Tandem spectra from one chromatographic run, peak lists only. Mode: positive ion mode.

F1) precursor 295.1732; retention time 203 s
strong (>30%): 160.134 293.244
medium (5-30%): 219.180 136.933 270.070 245.116 154.995 142.121 95.089 146.115 233.228 254.127 155.114 193.026 206.100 226.946 183.021 275.205 279.235 232.924 255.973 257.245 293.124 161.132 180.140 185.983 256.158 145.116 180.980 205.152 216.039 137.131 159.150 221.114 151.117 251.201

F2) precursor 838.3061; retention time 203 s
strong (>30%): 367.186 794.311 368.191 667.275 202.042 335.159 424.216 795.321 222.077 349.178 796.318 357.142 144.104 196.071
medium (5-30%): 415.194 479.238 777.452 797.376 202.111 297.186 259.171 371.185 186.018 417.252 546.249 162.053 190.046 226.078 576.259 423.211 836.033 312.170 323.154 352.154 438.121 529.083

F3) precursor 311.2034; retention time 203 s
strong (>30%): 309.133 309.204 298.058 115.060 201.085 119.088 164.030 172.089 214.996 209.154 231.060 103.129 121.082 165.166 273.186 230.891 230.957 247.092 179.162 111.079 171.101 231.139 245.185 254.102 179.100 288.928 185.132 219.174 242.153 243.943 270.914 253.110 131.088

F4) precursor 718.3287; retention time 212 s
strong (>30%): 700.358 702.357 701.360 144.100 428.234 128.067 621.380 715.317 324.135 145.102 184.095
medium (5-30%): 716.326 364.156 235.121 507.204 674.338 268.118 291.155 508.244 419.267 126.092 203.111 282.106 443.188 529.641 533.339 544.204 646.360 156.067 283.213 531.258 307.169 367.185 476.173 527.052 133.062

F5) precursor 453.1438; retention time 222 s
strong (>30%): 239.160 240.164 383.154 168.084 254.197 303.816 129.053 403.306 332.247 251.125 143.083 405.367 436.257 175.115 208.073 236.987 295.230 450.225 436.294 127.013 186.089 385.303 415.308 208.100 301.144 311.120 413.261 404.650 116.070 241.160 227.144 357.055 451.199
medium (5-30%): 451.280

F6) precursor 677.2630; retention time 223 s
strong (>30%): 437.191 324.188 511.264
medium (5-30%): 571.425 254.072 583.292 624.258 306.197 345.234 497.243 307.162 584.322 630.041 532.242 108.090 199.165 657.288 273.163 282.099 656.243 263.136 467.266 470.666 547.407 116.072 401.015 536.108 599.306 468.178 553.023 659.290 672.318 673.500 325.205 327.196 439.197

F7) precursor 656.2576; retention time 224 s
strong (>30%): 437.194 438.197
medium (5-30%): 624.262 439.199 654.433 626.268 243.098 176.067 625.273 653.417 244.130 147.132 364.384 383.914 438.257 153.110 298.127 277.150 556.229 214.087 116.072 334.169 586.731 599.072 312.135 373.204 280.114 321.222 281.217 373.131 380.195 525.245 634.274 637.310 652.390 653.778

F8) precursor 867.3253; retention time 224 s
strong (>30%): 453.167
medium (5-30%): 454.171 455.165 437.187
weak (<5%): 438.194 519.142 197.126 456.170 135.002 834.966 369.137 129.078 300.158 596.634 678.882 483.343 413.262 455.209 312.863 383.123 590.365 440.215 673.779 316.128 361.087 436.170 654.414 307.093 335.123 420.168 439.199 439.255 537.244 363.921 636.311 675.366

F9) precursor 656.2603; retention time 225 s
strong (>30%): 437.193 626.267
medium (5-30%): 624.264 144.102 438.193 654.415 640.312 625.269 440.215 627.264 244.137 226.045 280.108 196.769 508.757 613.267 499.281 439.199 565.263 335.221 347.171 321.198 564.355 165.128 194.029 202.117 198.133 643.102 175.036 245.076 584.260 437.094 116.075 240.089 250.061 291.098

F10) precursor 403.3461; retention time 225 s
strong (>30%): 131.118 105.071 362.810 200.959 392.147 354.661 114.086 109.063 173.119 222.107 241.086 276.942 364.081 381.155 371.795 166.088 379.967 401.226 132.098 282.905 325.158 334.072 326.102 271.010 167.044 171.072 360.909 396.680 383.271 123.116 249.885 270.879 116.070 260.249 360.856 376.125

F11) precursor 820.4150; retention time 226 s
strong (>30%): 437.194
medium (5-30%): 438.200 406.255 403.361 439.185 408.260 437.252 405.236 461.874 793.472 287.166 761.132 766.803 131.118 404.234 283.163 403.103 403.237 755.263 407.241 430.272 675.356 689.784 740.851 752.411 757.086 409.312 446.225 637.256 407.273 411.190 511.387 672.122 816.354 483.266 485.206

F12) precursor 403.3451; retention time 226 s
strong (>30%): 131.118 401.229 166.086 109.107 287.135 365.160 161.092 389.213 255.131 291.081 163.155 231.097 265.959 237.178 348.160 328.306 341.702 121.102 147.112 283.090 346.160 150.138 183.067 249.140 355.051 95.087 364.081 114.087 283.260 243.083 343.201 277.914 205.199 214.119 264.151 315.192

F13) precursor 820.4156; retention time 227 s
strong (>30%): 437.194 406.256
medium (5-30%): 404.367 438.197 260.085 403.371 541.576 408.133 209.085 403.287 406.109 134.098 369.076 405.261 469.118 664.442 219.134 222.131 811.926 556.347 671.375 144.097 510.159 402.328 453.172 393.160 411.182 789.503 421.198 406.214 505.213 525.228 599.799 316.160 438.322 503.202

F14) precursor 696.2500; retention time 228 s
strong (>30%): 437.194 678.279 634.256 674.336 438.192 454.251 443.156 637.251 274.125 306.090 679.412 482.191 331.146 601.233 344.164 621.972 680.268 157.098 111.078 334.166 496.263
medium (5-30%): 453.416 324.186 405.204 636.895 380.127 397.116 504.250 661.314 241.151 358.310 437.252 643.410 256.108 401.180 184.113

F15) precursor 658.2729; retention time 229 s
strong (>30%): 640.298 608.274 641.304 610.272 642.302
medium (5-30%): 609.275 624.266 292.110 230.154 656.295 611.273 626.267 643.302 628.301 256.132 310.121 228.138 345.222 625.276 274.143 373.217 294.107 438.197 572.291 630.301 183.055 116.071 573.301 193.125 627.272 244.133 560.296 236.081 437.193 371.194 644.307

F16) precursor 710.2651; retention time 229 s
strong (>30%): 554.228 692.287 651.276 668.264 613.238 437.191 275.190 584.160 305.147 682.294 308.245 249.085 180.072 324.191 524.840 185.011 277.108 564.095 345.246 656.245 706.255 371.220 549.114 412.151 461.789 134.093 554.321 575.071 706.384
medium (5-30%): 271.164 321.150 407.792 564.327 188.112 578.278 206.143

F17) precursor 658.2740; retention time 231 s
strong (>30%): 640.299 608.271 641.303 642.295
medium (5-30%): 609.277 610.269 230.153 292.113 611.273 643.306 345.215 628.295 371.200 274.140 310.120 528.299 200.109 228.145 555.352 256.135 425.182 656.292 544.305 174.093 439.204 171.114 644.296
weak (<5%): 237.083 229.142 389.206 372.204 253.158 346.219 392.164 219.085 385.184

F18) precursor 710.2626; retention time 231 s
strong (>30%): 324.189 666.272 651.254 667.269 692.285 614.258 529.363 554.233 528.855 633.258 708.490 257.128 652.315 656.243 144.102 295.135 569.235 171.124 305.008 321.148 706.378 597.236 322.155 377.187 593.872 549.230 638.295 471.258 591.368 644.971 182.126 224.093 346.175 450.234 668.393 289.145

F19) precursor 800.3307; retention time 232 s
strong (>30%): 782.358 783.365 784.362 785.366 144.101
medium (5-30%): 192.066 641.256 640.269 350.123 202.100 145.104 164.073 407.134 308.100 108.045 438.164 639.270 704.376 393.177 189.033 204.074 138.090 281.114 342.132 795.957 235.092 381.155 179.082 190.057 192.137 458.259 206.129 212.109 382.158 481.203 562.748

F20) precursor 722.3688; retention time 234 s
strong (>30%): 690.356 277.114 367.182
medium (5-30%): 682.309 646.329 349.168 335.161 305.150 555.253 368.175 683.310 166.086 691.356 423.210 400.147 287.113 293.106 233.090 552.263 350.177 365.169 424.237 450.223 267.130 418.204 462.214 689.287 697.316 479.223 701.435 278.115 295.165 320.184 356.154 624.285 684.306

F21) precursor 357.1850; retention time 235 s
strong (>30%): 339.241 315.379 279.951 217.091 133.982 263.220 321.240 316.234 318.148 197.146 313.167 312.153 133.063 133.111 179.103 185.135 305.209 322.172 288.925 134.977 246.102 220.931 228.048 355.178 145.102 157.121 282.999 355.279 319.129 323.101 341.290 342.239 143.081 323.076 164.129 209.010

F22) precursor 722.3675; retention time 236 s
strong (>30%): 690.359 367.185 682.299 646.328 277.117 335.161
medium (5-30%): 365.165 349.173 552.250 305.144 691.354 519.277 423.211 166.084 464.251 364.174 450.220 495.225 356.163 320.184 462.217 511.220 565.268 539.244 556.245 287.103 463.224 555.241 295.128 267.130 400.153 719.245 708.294 304.126 570.076 647.326

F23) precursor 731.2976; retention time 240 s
strong (>30%): 728.332 729.336 727.334
medium (5-30%): 690.352 691.359 367.184 692.361 646.332 684.305 726.335 368.190 305.140
weak (<5%): 647.333 425.221 448.205 277.116 552.248 685.304 710.335 335.153 347.183 403.159 541.769 349.171 686.296 324.164 244.008 672.347 376.255 698.328 462.218 650.347 222.102 496.214 522.266 343.189

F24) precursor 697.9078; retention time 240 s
strong (>30%): 346.173
medium (5-30%): 310.122 347.175 349.311 686.343 307.161 654.302 182.120 597.880 422.092 144.101 353.690 399.753 597.397 694.849 603.058 424.184 390.225 607.370 693.855 568.883 132.095 591.216 653.681 475.275 565.309 159.090 306.183 586.889 598.387 688.440 100.108 134.101 543.238 161.122 217.096

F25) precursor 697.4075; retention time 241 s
strong (>30%): 346.174
medium (5-30%): 347.178 358.212 588.875 589.384 598.386 123.113 695.324 324.185 349.304 438.204 95.085 331.297 247.196 349.184 436.199 620.299 630.896 180.052 245.130 275.176 467.240 632.361 319.160 528.351 607.803 182.116 353.701 606.925
weak (<5%): 263.136 287.138 292.232 306.182 325.196 640.303 239.139

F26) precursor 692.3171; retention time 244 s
strong (>30%): 346.175 324.194
medium (5-30%): 144.099 246.127 674.340 325.203 565.092 307.174 309.185 525.368 119.071 184.100 211.136 376.245 492.355 132.100 331.305 374.212 429.265 198.114 255.058 352.920 495.207 175.154 328.161 121.064 184.078 358.206 459.299 644.070 250.105 370.323 560.304 202.105 221.094 328.125

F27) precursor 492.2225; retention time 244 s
strong (>30%): 469.152 413.262 395.693 233.098 415.251 409.863 414.291 325.115 170.084 205.093 282.905 368.873 479.763 134.998 194.994 179.079 220.127 248.126 431.197 448.243 489.207 178.069 200.088 274.955 385.237 468.178 134.079 121.064 216.036 397.116 479.079

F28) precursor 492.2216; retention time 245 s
strong (>30%): 191.087 190.063 196.091 288.918 309.185 413.861 207.118 479.767 85.891 142.068 180.980 230.150 185.081 137.040 299.206 352.942 411.181 115.962 446.256 489.338 203.173 255.029 283.149 472.303 422.247

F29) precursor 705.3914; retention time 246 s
strong (>30%): 686.343 696.436 687.330 684.934 466.286 674.416 683.909 684.426 310.123 687.411 690.352 699.443 354.180 674.916 675.422 683.415 505.212 688.333 227.109 488.238 642.373 699.206 432.718 662.396 668.313
medium (5-30%): 280.120 518.878 325.201 504.260 311.123 482.248 531.731 661.893 331.221 211.141 516.818

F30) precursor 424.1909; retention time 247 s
strong (>30%): 306.133 422.252
medium (5-30%): 105.072 199.058 307.132 191.911 343.126 422.300 343.048 391.299 215.086 395.123 376.881 177.071 381.197 119.086 303.192 134.090 147.079 355.286 421.192 134.067 384.190 209.188 169.102 222.059 332.062 421.224 277.130

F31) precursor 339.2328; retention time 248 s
strong (>30%): 337.104 337.239
medium (5-30%): 213.167 167.107 255.162 329.257 235.104 166.987 293.155 328.936 308.744 223.089 93.120 273.179 282.152 275.896 319.235 219.139 217.196 331.210 279.265 127.075 227.225 299.165 191.958 193.162 267.196 292.892 337.181 212.851 251.128

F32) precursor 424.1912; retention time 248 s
strong (>30%): 306.132 422.250
medium (5-30%): 221.104 303.927 163.113 268.887 331.268 373.696 359.209 373.231 213.066 222.112 136.109 396.175 400.222 296.065 345.201 398.770 314.128 334.063 343.192 346.155 135.002 321.250 406.100 421.250 233.082 272.058 293.069 295.076 326.141 307.137 294.081

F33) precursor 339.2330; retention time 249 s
strong (>30%): 337.105
medium (5-30%): 337.238 299.166 317.181 170.096 336.172 297.900 326.184 327.206 96.044 263.142 281.237
weak (<5%): 336.249 282.901 336.110 192.893 276.008 139.076 266.907 319.366 121.101 264.704 301.089 145.104 315.088 320.217 337.312 149.103 238.254 271.202 295.192 335.144 196.054 299.258 337.176

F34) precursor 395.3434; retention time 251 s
strong (>30%): 197.202 377.352 198.188 393.205 180.175
medium (5-30%): 143.099 111.083 347.652 243.039 149.059 312.127 371.805 331.025 385.115 211.147 266.923 200.191 348.198 353.128 343.686 356.220 191.092 363.214 199.189 242.106 269.083 298.934 170.190 315.194 347.182 327.936 355.211 181.173 355.248 160.077 249.126

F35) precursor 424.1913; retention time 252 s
strong (>30%): 400.031 122.062 422.315 284.916 365.159 313.292 266.062 396.176 332.036 355.102 409.311 356.897 382.145 409.278 389.105 247.130 291.158 396.116 401.130 129.068 159.082 265.082 340.749 341.105 295.069 304.906 339.266 352.191 379.144 125.000 234.055 294.076

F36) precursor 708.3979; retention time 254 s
strong (>30%): 705.926 705.425 706.431
medium (5-30%): 683.911 504.258 696.428 504.760 683.412 684.413 453.233 698.983 466.796 699.432 362.147
weak (<5%): 704.397 696.931 410.716 689.931 433.224 689.419 269.168 688.424 706.326 482.749 698.938 669.389 315.229 324.203 444.248 665.307 432.738 513.313 554.357 706.027 300.161 364.740

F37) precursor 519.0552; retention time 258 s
strong (>30%): 220.180 162.022 351.097 376.309 396.310 476.012 137.047 227.144 309.920 431.299 492.826 121.066 177.113 191.120 109.104 241.079 280.136 441.295 147.115 349.157 484.266 248.916 372.047 457.823 463.204 247.148 335.960 384.015 414.261 429.272 460.206 517.315 129.025 275.166 283.204 292.102

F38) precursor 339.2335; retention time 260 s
strong (>30%): 210.104 239.096 320.245 260.206 196.997 271.169 322.234 337.102 259.172 219.206 331.210 195.130 231.202 316.984 175.161 337.232

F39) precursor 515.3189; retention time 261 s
strong (>30%): 513.337 441.304 452.105 498.339 399.259 300.198 197.131 174.047 218.909 453.350 276.172 195.113 473.276 498.235 163.097 225.022 455.318
medium (5-30%): 193.096 261.162 513.267 240.113 301.144 351.264 431.113 452.198 513.129 109.100 169.027 177.111 283.926 417.764 462.934 496.229 409.149 262.164 279.098

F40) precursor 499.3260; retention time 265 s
strong (>30%): 481.339 399.298 482.345 483.351 362.926 459.207 400.292 497.339
medium (5-30%): 226.134 460.663 420.294 444.034 485.712 483.662 271.074 409.028 412.173 459.242 479.208 136.086 365.208 425.967 495.236 413.314 483.184 361.246 463.735 338.657 361.161 249.940 322.085 406.300 494.259 291.168 440.748 456.763

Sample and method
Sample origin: Cyanobacteria
MS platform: maXis
Preparation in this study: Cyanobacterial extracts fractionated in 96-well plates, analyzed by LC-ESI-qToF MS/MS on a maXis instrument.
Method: LC-ESI-qToF MS/MS, maXis
Data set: Cyanobacteria
